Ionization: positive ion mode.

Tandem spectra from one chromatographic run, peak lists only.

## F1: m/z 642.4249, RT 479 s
m/z: 85.0943; Int: 15 | m/z: 89.0582; Int: 23 | m/z: 102.0688; Int: 15 | m/z: 113.0462; Int: 10 | m/z: 133.0884; Int: 23 | m/z: 144.0807; Int: 13 | m/z: 155.1004; Int: 12 | m/z: 164.1016; Int: 13 | m/z: 221.1406; Int: 10 | m/z: 243.1446; Int: 10 | m/z: 245.1075; Int: 14 | m/z: 253.2888; Int: 10 | m/z: 331.1712; Int: 19 | m/z: 358.2793; Int: 12 | m/z: 389.2466; Int: 11 | m/z: 406.2576; Int: 13 | m/z: 609.4073; Int: 16 | m/z: 621.4537; Int: 18 | m/z: 639.4214; Int: 19 | m/z: 639.9561; Int: 49 | m/z: 640.4566; Int: 25 | m/z: 642.4247; Int: 1000

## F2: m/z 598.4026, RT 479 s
m/z: 89.0576; Int: 31 | m/z: 95.0882; Int: 14 | m/z: 102.0644; Int: 13 | m/z: 111.0418; Int: 12 | m/z: 117.0908; Int: 15 | m/z: 133.0815; Int: 37 | m/z: 155.1077; Int: 14 | m/z: 168.1071; Int: 12 | m/z: 177.1097; Int: 78 | m/z: 184.2151; Int: 16 | m/z: 221.1395; Int: 44 | m/z: 265.1855; Int: 15 | m/z: 289.6837; Int: 18 | m/z: 292.2293; Int: 13 | m/z: 461.2588; Int: 12 | m/z: 467.3499; Int: 14 | m/z: 521.3196; Int: 13 | m/z: 562.0610; Int: 12 | m/z: 592.5225; Int: 14 | m/z: 595.9310; Int: 16 | m/z: 596.4274; Int: 23 | m/z: 598.3986; Int: 1000

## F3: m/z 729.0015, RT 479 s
m/z: 87.0457; Int: 45 | m/z: 99.0791; Int: 38 | m/z: 117.0872; Int: 43 | m/z: 137.1042; Int: 35 | m/z: 163.1160; Int: 31 | m/z: 177.0831; Int: 31 | m/z: 199.1307; Int: 32 | m/z: 261.1116; Int: 32 | m/z: 302.1929; Int: 30 | m/z: 353.2449; Int: 29 | m/z: 357.2066; Int: 34 | m/z: 505.3409; Int: 34 | m/z: 540.4023; Int: 32 | m/z: 563.3636; Int: 44 | m/z: 620.5047; Int: 29 | m/z: 642.4240; Int: 138 | m/z: 642.9064; Int: 30 | m/z: 664.4299; Int: 42 | m/z: 719.5186; Int: 29 | m/z: 727.4080; Int: 52 | m/z: 727.4844; Int: 81 | m/z: 728.9998; Int: 1000

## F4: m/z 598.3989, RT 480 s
m/z: 85.0986; Int: 13 | m/z: 89.0596; Int: 33 | m/z: 107.0657; Int: 16 | m/z: 127.1455; Int: 10 | m/z: 131.0668; Int: 10 | m/z: 133.0828; Int: 39 | m/z: 177.1136; Int: 37 | m/z: 221.1400; Int: 23 | m/z: 258.1572; Int: 10 | m/z: 283.1716; Int: 12 | m/z: 342.3543; Int: 12 | m/z: 378.1909; Int: 10 | m/z: 380.7866; Int: 15 | m/z: 455.3697; Int: 12 | m/z: 461.7979; Int: 15 | m/z: 587.4020; Int: 12 | m/z: 587.8987; Int: 20 | m/z: 587.9428; Int: 14 | m/z: 595.9197; Int: 24 | m/z: 595.9559; Int: 11 | m/z: 596.4257; Int: 55 | m/z: 598.3965; Int: 1000

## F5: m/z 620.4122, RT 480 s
m/z: 243.9409; Int: 34 | m/z: 245.9353; Int: 94 | m/z: 246.9200; Int: 88 | m/z: 247.9325; Int: 59 | m/z: 265.9465; Int: 40 | m/z: 269.9389; Int: 56 | m/z: 274.9304; Int: 38 | m/z: 287.9461; Int: 81 | m/z: 290.9275; Int: 43 | m/z: 309.9456; Int: 51 | m/z: 329.9557; Int: 33 | m/z: 331.9489; Int: 57 | m/z: 351.9562; Int: 35 | m/z: 393.9691; Int: 60 | m/z: 395.9639; Int: 34 | m/z: 413.9766; Int: 49 | m/z: 455.9884; Int: 84 | m/z: 475.9937; Int: 88 | m/z: 477.9901; Int: 139 | m/z: 540.0047; Int: 282 | m/z: 558.0210; Int: 69 | m/z: 620.4109; Int: 1000

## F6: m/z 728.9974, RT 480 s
m/z: 159.1165; Int: 31 | m/z: 175.1340; Int: 60 | m/z: 188.8888; Int: 31 | m/z: 197.1452; Int: 34 | m/z: 227.1225; Int: 36 | m/z: 233.1748; Int: 34 | m/z: 244.1660; Int: 37 | m/z: 447.2953; Int: 30 | m/z: 483.3720; Int: 50 | m/z: 502.1587; Int: 30 | m/z: 503.4146; Int: 40 | m/z: 505.3026; Int: 36 | m/z: 597.4189; Int: 38 | m/z: 598.9014; Int: 52 | m/z: 642.4291; Int: 42 | m/z: 642.9287; Int: 67 | m/z: 679.4023; Int: 35 | m/z: 708.8412; Int: 40 | m/z: 726.4140; Int: 37 | m/z: 727.3241; Int: 31 | m/z: 727.4458; Int: 71 | m/z: 729.0023; Int: 1000

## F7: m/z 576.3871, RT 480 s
m/z: 89.0577; Int: 47 | m/z: 102.0784; Int: 27 | m/z: 133.0850; Int: 76 | m/z: 155.0978; Int: 42 | m/z: 166.0880; Int: 26 | m/z: 177.1125; Int: 21 | m/z: 199.1234; Int: 35 | m/z: 204.1549; Int: 20 | m/z: 208.1243; Int: 25 | m/z: 210.1240; Int: 21 | m/z: 221.1401; Int: 55 | m/z: 243.1551; Int: 79 | m/z: 271.1643; Int: 26 | m/z: 302.2088; Int: 23 | m/z: 314.2487; Int: 27 | m/z: 315.1688; Int: 20 | m/z: 333.1913; Int: 23 | m/z: 386.3672; Int: 26 | m/z: 409.3242; Int: 21 | m/z: 565.8956; Int: 27 | m/z: 573.4620; Int: 24 | m/z: 576.3857; Int: 1000

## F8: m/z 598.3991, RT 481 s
m/z: 85.1009; Int: 8 | m/z: 89.0588; Int: 17 | m/z: 133.0892; Int: 16 | m/z: 162.9016; Int: 7 | m/z: 177.1154; Int: 15 | m/z: 199.1260; Int: 11 | m/z: 211.0005; Int: 7 | m/z: 221.1376; Int: 11 | m/z: 232.1249; Int: 7 | m/z: 243.1487; Int: 7 | m/z: 251.1344; Int: 7 | m/z: 265.1621; Int: 9 | m/z: 297.3121; Int: 6 | m/z: 309.1882; Int: 12 | m/z: 371.2249; Int: 6 | m/z: 472.2827; Int: 9 | m/z: 587.9186; Int: 13 | m/z: 588.4152; Int: 6 | m/z: 595.3791; Int: 10 | m/z: 595.9185; Int: 29 | m/z: 596.4126; Int: 27 | m/z: 598.3986; Int: 1000

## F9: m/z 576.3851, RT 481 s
m/z: 89.0607; Int: 34 | m/z: 111.0752; Int: 12 | m/z: 117.0928; Int: 12 | m/z: 133.0864; Int: 18 | m/z: 154.1024; Int: 12 | m/z: 177.1155; Int: 40 | m/z: 199.1304; Int: 21 | m/z: 221.1478; Int: 16 | m/z: 243.1489; Int: 18 | m/z: 259.2248; Int: 14 | m/z: 325.1964; Int: 12 | m/z: 371.1891; Int: 12 | m/z: 450.2722; Int: 15 | m/z: 548.8011; Int: 16 | m/z: 562.3176; Int: 15 | m/z: 565.3908; Int: 27 | m/z: 573.4418; Int: 29 | m/z: 573.8745; Int: 19 | m/z: 573.9108; Int: 29 | m/z: 574.4034; Int: 16 | m/z: 574.6201; Int: 12 | m/z: 576.3849; Int: 1000

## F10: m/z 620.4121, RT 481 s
m/z: 243.9420; Int: 75 | m/z: 245.9370; Int: 149 | m/z: 246.9180; Int: 67 | m/z: 247.9327; Int: 152 | m/z: 267.9426; Int: 69 | m/z: 269.9354; Int: 63 | m/z: 274.9293; Int: 56 | m/z: 287.9452; Int: 94 | m/z: 289.9415; Int: 58 | m/z: 329.9562; Int: 61 | m/z: 331.9534; Int: 78 | m/z: 349.9589; Int: 55 | m/z: 351.9575; Int: 148 | m/z: 393.9711; Int: 159 | m/z: 413.9769; Int: 100 | m/z: 415.9736; Int: 55 | m/z: 455.9891; Int: 74 | m/z: 475.9984; Int: 163 | m/z: 477.9893; Int: 183 | m/z: 540.0035; Int: 313 | m/z: 558.0200; Int: 114 | m/z: 620.4092; Int: 1000

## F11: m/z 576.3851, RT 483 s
m/z: 89.0616; Int: 9 | m/z: 133.0848; Int: 16 | m/z: 146.0927; Int: 8 | m/z: 157.0844; Int: 10 | m/z: 159.1091; Int: 7 | m/z: 161.1260; Int: 10 | m/z: 185.1407; Int: 8 | m/z: 188.1051; Int: 11 | m/z: 221.1388; Int: 18 | m/z: 232.1276; Int: 8 | m/z: 265.1722; Int: 8 | m/z: 333.1978; Int: 7 | m/z: 358.2715; Int: 8 | m/z: 361.9078; Int: 10 | m/z: 376.0879; Int: 8 | m/z: 385.3641; Int: 7 | m/z: 439.2530; Int: 11 | m/z: 553.6897; Int: 10 | m/z: 565.3967; Int: 20 | m/z: 566.8962; Int: 9 | m/z: 574.4073; Int: 18 | m/z: 576.3848; Int: 1000

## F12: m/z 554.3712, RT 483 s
m/z: 89.0591; Int: 20 | m/z: 133.0883; Int: 16 | m/z: 134.0955; Int: 9 | m/z: 146.0900; Int: 9 | m/z: 177.1121; Int: 25 | m/z: 199.1267; Int: 22 | m/z: 210.1195; Int: 9 | m/z: 220.7785; Int: 13 | m/z: 254.1510; Int: 14 | m/z: 255.1736; Int: 9 | m/z: 284.8058; Int: 9 | m/z: 297.3254; Int: 9 | m/z: 386.9474; Int: 9 | m/z: 394.9791; Int: 9 | m/z: 413.1809; Int: 10 | m/z: 417.7483; Int: 10 | m/z: 481.2694; Int: 9 | m/z: 543.3962; Int: 23 | m/z: 550.8536; Int: 9 | m/z: 551.4012; Int: 9 | m/z: 551.8981; Int: 19 | m/z: 554.3724; Int: 1000
